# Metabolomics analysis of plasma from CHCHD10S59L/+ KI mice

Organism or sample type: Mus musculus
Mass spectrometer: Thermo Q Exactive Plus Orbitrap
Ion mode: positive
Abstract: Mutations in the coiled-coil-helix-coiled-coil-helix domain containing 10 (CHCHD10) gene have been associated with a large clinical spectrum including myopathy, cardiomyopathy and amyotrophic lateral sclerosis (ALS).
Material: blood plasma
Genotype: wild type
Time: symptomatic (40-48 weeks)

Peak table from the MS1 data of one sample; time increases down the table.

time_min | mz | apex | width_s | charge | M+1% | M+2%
1.27 | 257.191 | 6.3e5 | 2 | - | - | -
1.27 | 300.290 | 1.8e6 | 3 | - | - | -
1.27 | 294.128 | 1.7e6 | 3 | - | - | -
1.27 | 334.215 | 1.6e6 | 2 | - | - | -
1.27 | 112.076 | 1.1e6 | 3 | - | - | -
1.27 | 258.244 | 9.2e5 | 2 | - | - | -
1.27 | 269.231 | 5.4e5 | 3 | - | - | -
1.28 | 291.254 | 2.1e6 | 2 | - | - | -
1.28 | 158.154 | 1.2e6 | 3 | - | - | -
1.28 | 235.206 | 1.1e6 | 3 | - | - | -
1.28 | 392.179 | 8.3e5 | 3 | - | - | -
1.28 | 358.260 | 4.9e5 | 3 | - | - | -
1.28 | 343.333 | 2.1e6 | 4 | - | - | -
1.28 | 265.217 | 1.1e6 | 3 | - | - | -
1.28 | 322.159 | 1.1e6 | 2 | - | - | -
1.28 | 324.254 | 1.0e6 | 5 | - | - | -
1.28 | 378.162 | 1.0e6 | 3 | - | - | -
1.28 | 326.270 | 9.1e5 | 4 | - | - | -
1.28 | 308.281 | 8.9e5 | 2 | - | - | -
1.28 | 249.149 | 8.4e5 | 3 | - | - | -
1.28 | 72.045 | 7.7e5 | 3 | - | - | -
1.28 | 314.261 | 5.9e5 | 2 | - | - | -
1.29 | 437.412 | 2.0e6 | 3 | 1 | 42 | -
1.29 | 253.217 | 2.0e6 | 3 | - | - | -
1.29 | 607.506 | 1.9e6 | 3 | - | - | -
1.29 | 256.228 | 1.6e6 | 2 | - | - | -
1.29 | 252.079 | 1.5e6 | 3 | - | - | -
1.29 | 348.151 | 1.0e6 | 3 | - | - | -
1.29 | 405.192 | 1.0e6 | 4 | - | - | -
1.29 | 71.086 | 9.3e5 | 2 | - | - | -
1.29 | 440.229 | 8.7e5 | 4 | - | - | -
1.29 | 498.290 | 8.7e5 | 2 | - | - | -
1.29 | 362.167 | 8.6e5 | 2 | - | - | -
1.29 | 391.343 | 8.3e5 | 2 | - | - | -
1.29 | 508.459 | 7.8e5 | 2 | - | - | -
1.29 | 225.222 | 7.6e5 | 2 | - | - | -
1.29 | 371.187 | 7.6e5 | 5 | - | - | -
1.29 | 209.073 | 7.6e5 | 2 | - | - | -
1.29 | 219.139 | 6.8e5 | 4 | - | - | -
1.29 | 352.286 | 5.8e5 | 2 | - | - | -
1.29 | 268.264 | 2.0e6 | 3 | - | - | -
1.29 | 237.185 | 1.9e6 | 2 | - | - | -
1.29 | 340.250 | 1.2e6 | 3 | - | - | -
1.29 | 291.217 | 1.2e6 | 3 | - | - | -
1.29 | 172.170 | 1.0e6 | 2 | - | - | -
1.29 | 354.265 | 1.0e6 | 3 | - | - | -
1.29 | 236.201 | 8.7e5 | 3 | - | - | -
1.29 | 400.234 | 8.6e5 | 3 | - | - | -
1.29 | 60.045 | 8.2e5 | 34 | - | - | -
1.29 | 480.279 | 7.5e5 | 2 | - | - | -
1.29 | 319.228 | 7.0e5 | 3 | - | - | -
1.29 | 253.144 | 6.7e5 | 3 | - | - | -
1.29 | 165.091 | 6.6e5 | 5 | - | - | -
1.29 | 472.364 | 6.0e5 | 2 | - | - | -
1.29 | 127.076 | 6.0e5 | 4 | - | - | -
1.29 | 252.233 | 5.0e5 | 3 | - | - | -
1.29 | 386.255 | 4.8e5 | 5 | - | - | -
1.30 | 368.317 | 2.1e6 | 3 | - | - | -
1.30 | 174.055 | 1.2e6 | 2 | - | - | -
1.30 | 330.244 | 8.7e5 | 2 | - | - | -
1.30 | 387.182 | 8.4e5 | 4 | - | - | -
1.30 | 267.160 | 7.9e5 | 3 | - | - | -
1.30 | 332.156 | 7.7e5 | 1 | - | - | -
1.30 | 422.384 | 6.2e5 | 2 | - | - | -
1.30 | 260.210 | 6.0e5 | 3 | - | - | -
1.30 | 131.090 | 5.3e5 | 6 | - | - | -
1.30 | 370.260 | 4.2e5 | 3 | - | - | -
1.30 | 425.411 | 1.6e6 | 2 | - | - | -
1.30 | 325.250 | 1.6e6 | 3 | - | - | -
1.30 | 158.045 | 1.4e6 | 2 | - | - | -
1.30 | 508.329 | 1.3e6 | 3 | - | - | -
1.30 | 144.983 | 1.2e6 | 3 | - | - | -
1.30 | 623.501 | 1.2e6 | 3 | - | - | -
1.30 | 258.207 | 1.1e6 | 2 | - | - | -
1.30 | 338.270 | 1.0e6 | 4 | - | - | -
1.30 | 223.170 | 1.0e6 | 3 | - | - | -
1.30 | 130.050 | 8.8e5 | 2 | - | - | -
1.30 | 223.108 | 8.8e5 | 3 | - | - | -
1.30 | 484.328 | 8.7e5 | 2 | - | - | -
1.30 | 268.192 | 7.8e5 | 3 | - | - | -
1.30 | 94.066 | 7.6e5 | 3 | - | - | -
1.30 | 463.304 | 7.3e5 | 2 | - | - | -
1.30 | 102.056 | 7.3e5 | 2 | - | - | -
1.30 | 272.223 | 6.9e5 | 2 | - | - | -
1.30 | 255.114 | 6.7e5 | 4 | - | - | -
1.30 | 347.186 | 6.5e5 | 4 | - | - | -
1.30 | 207.102 | 6.2e5 | 4 | - | - | -
1.30 | 621.485 | 6.0e5 | 2 | - | - | -
1.30 | 416.229 | 5.6e5 | 3 | - | - | -
1.30 | 366.265 | 5.5e5 | 2 | - | - | -
1.30 | 307.239 | 5.4e5 | 2 | - | - | -
1.31 | 280.228 | 1.5e6 | 3 | - | - | -
1.31 | 224.092 | 1.5e6 | 2 | - | - | -
1.31 | 214.156 | 1.5e6 | 4 | - | - | -
1.31 | 342.229 | 9.4e5 | 5 | - | - | -
1.31 | 324.135 | 9.0e5 | 4 | - | - | -
1.31 | 313.192 | 8.0e5 | 2 | - | - | -
1.31 | 225.186 | 6.6e5 | 2 | - | - | -
1.31 | 174.076 | 6.0e5 | 6 | - | - | -
1.31 | 136.076 | 5.6e5 | 5 | - | - | -
1.31 | 403.176 | 5.1e5 | 3 | - | - | -
1.31 | 511.412 | 4.8e5 | 2 | - | - | -
1.31 | 213.149 | 4.8e5 | 3 | - | - | -
1.31 | 391.179 | 2.0e6 | 3 | - | - | -
1.31 | 344.244 | 1.9e6 | 5 | - | - | -
1.31 | 421.354 | 1.7e6 | 3 | - | - | -
1.31 | 285.124 | 1.4e6 | 4 | - | - | -
1.31 | 247.206 | 1.0e6 | 4 | - | - | -
1.31 | 206.082 | 9.6e5 | 3 | - | - | -
1.31 | 364.249 | 9.3e5 | 4 | - | - | -
1.31 | 322.239 | 7.9e5 | 3 | - | - | -
1.31 | 344.317 | 7.8e5 | 2 | - | - | -
1.31 | 217.155 | 7.3e5 | 2 | - | - | -
1.31 | 381.349 | 7.3e5 | 2 | - | - | -
1.31 | 423.396 | 6.4e5 | 2 | - | - | -
1.31 | 249.186 | 6.2e5 | 3 | - | - | -
1.31 | 274.181 | 6.2e5 | 3 | - | - | -
1.31 | 241.195 | 6.1e5 | 4 | - | - | -
1.31 | 267.196 | 5.8e5 | 2 | - | - | -
1.31 | 355.212 | 5.6e5 | 2 | - | - | -
1.31 | 369.276 | 4.2e5 | 2 | - | - | -
1.31 | 284.223 | 1.7e6 | 3 | - | - | -
1.31 | 242.176 | 1.7e6 | 3 | - | - | -
1.31 | 210.186 | 1.5e6 | 8 | - | - | -
1.31 | 421.380 | 1.5e6 | 3 | - | - | -
1.31 | 237.124 | 1.3e6 | 3 | - | - | -
1.31 | 221.154 | 8.3e5 | 6 | - | - | -
1.31 | 249.222 | 8.0e5 | 5 | - | - | -
1.31 | 256.119 | 7.0e5 | 3 | - | - | -
1.31 | 460.328 | 6.7e5 | 2 | - | - | -
1.31 | 146.981 | 6.6e5 | 2 | - | - | -
1.31 | 224.038 | 6.4e5 | 2 | - | - | -
1.31 | 231.211 | 5.9e5 | 3 | - | - | -
1.31 | 373.307 | 5.7e5 | 4 | - | - | -
1.31 | 237.149 | 4.1e5 | 2 | - | - | -
1.32 | 309.226 | 1.9e6 | 5 | - | - | -
1.32 | 359.328 | 1.6e6 | 3 | - | - | -
1.32 | 274.218 | 1.1e6 | 4 | - | - | -
1.32 | 142.159 | 8.9e5 | 3 | - | - | -
1.32 | 197.154 | 8.7e5 | 3 | - | - | -
1.32 | 207.123 | 8.2e5 | 2 | - | - | -
1.32 | 266.249 | 6.2e5 | 3 | - | - | -
1.32 | 263.201 | 5.7e5 | 3 | - | - | -
1.32 | 280.092 | 5.4e5 | 2 | - | - | -
1.32 | 353.281 | 5.3e5 | 3 | - | - | -
1.32 | 452.396 | 2.0e6 | 3 | 1 | 33 | -
1.32 | 336.253 | 1.6e6 | 5 | - | - | -
1.32 | 266.212 | 1.4e6 | 3 | - | - | -
1.32 | 443.336 | 8.7e5 | 3 | - | - | -
1.32 | 208.170 | 7.7e5 | 3 | - | - | -
1.32 | 338.234 | 7.5e5 | 4 | - | - | -
1.32 | 141.959 | 6.6e5 | 3 | - | - | -
1.32 | 343.166 | 6.4e5 | 3 | - | - | -
1.32 | 540.235 | 5.6e5 | 3 | - | - | -
1.32 | 243.088 | 4.2e5 | 1 | - | - | -
1.33 | 203.140 | 1.8e6 | 2 | - | - | -
1.33 | 238.181 | 1.6e6 | 3 | - | - | -
1.33 | 278.095 | 1.4e6 | 3 | - | - | -
1.33 | 180.175 | 1.3e6 | 2 | - | - | -
1.33 | 230.176 | 1.3e6 | 3 | - | - | -
1.33 | 552.485 | 8.8e5 | 2 | - | - | -
1.33 | 556.444 | 8.3e5 | 3 | - | - | -
1.33 | 194.154 | 8.2e5 | 3 | - | - | -
1.33 | 290.176 | 7.3e5 | 2 | - | - | -
1.33 | 227.140 | 7.2e5 | 2 | - | - | -
1.33 | 177.047 | 5.4e5 | 2 | - | - | -
1.33 | 700.574 | 3.8e5 | 1 | - | - | -
1.33 | 371.292 | 3.6e5 | 2 | - | - | -
1.33 | 137.133 | 1.9e6 | 3 | - | - | -
1.33 | 201.149 | 1.3e6 | 2 | - | - | -
1.33 | 166.087 | 1.2e6 | 5 | - | - | -
1.33 | 298.166 | 1.2e6 | 3 | - | - | -
1.33 | 254.176 | 6.8e5 | 4 | - | - | -
1.33 | 252.160 | 6.0e5 | 7 | - | - | -
1.33 | 263.129 | 5.7e5 | 3 | - | - | -
1.33 | 160.076 | 4.6e5 | 3 | - | - | -
1.33 | 366.228 | 4.4e5 | 3 | - | - | -
1.33 | 150.128 | 4.0e5 | 3 | - | - | -
1.34 | 453.407 | 1.0e6 | 2 | - | - | -
1.34 | 407.338 | 9.7e5 | 2 | - | - | -
1.34 | 451.392 | 8.8e5 | 4 | - | - | -
1.34 | 224.165 | 8.7e5 | 3 | - | - | -
1.34 | 312.218 | 8.7e5 | 4 | - | - | -
1.34 | 201.106 | 8.6e5 | 2 | - | - | -
1.34 | 516.391 | 6.4e5 | 2 | - | - | -
1.34 | 353.317 | 6.1e5 | 3 | - | - | -
1.34 | 236.084 | 5.7e5 | 2 | - | - | -
1.34 | 562.328 | 5.3e5 | 1 | - | - | -
1.34 | 235.145 | 5.2e5 | 2 | - | - | -
1.34 | 489.368 | 5.0e5 | 2 | - | - | -
1.34 | 264.160 | 4.4e5 | 3 | - | - | -
1.34 | 201.161 | 4.4e5 | 2 | - | - | -
1.34 | 223.053 | 3.9e5 | 1 | - | - | -
1.34 | 178.087 | 3.9e5 | 3 | - | - | -
1.34 | 264.197 | 3.9e5 | 2 | - | - | -
1.34 | 499.376 | 1.9e6 | 2 | 1 | 31 | -
1.34 | 305.187 | 1.4e6 | 2 | - | - | -
1.34 | 256.191 | 1.3e6 | 5 | - | - | -
1.34 | 268.074 | 1.2e6 | 2 | - | - | -
1.34 | 467.386 | 1.2e6 | 4 | - | - | -
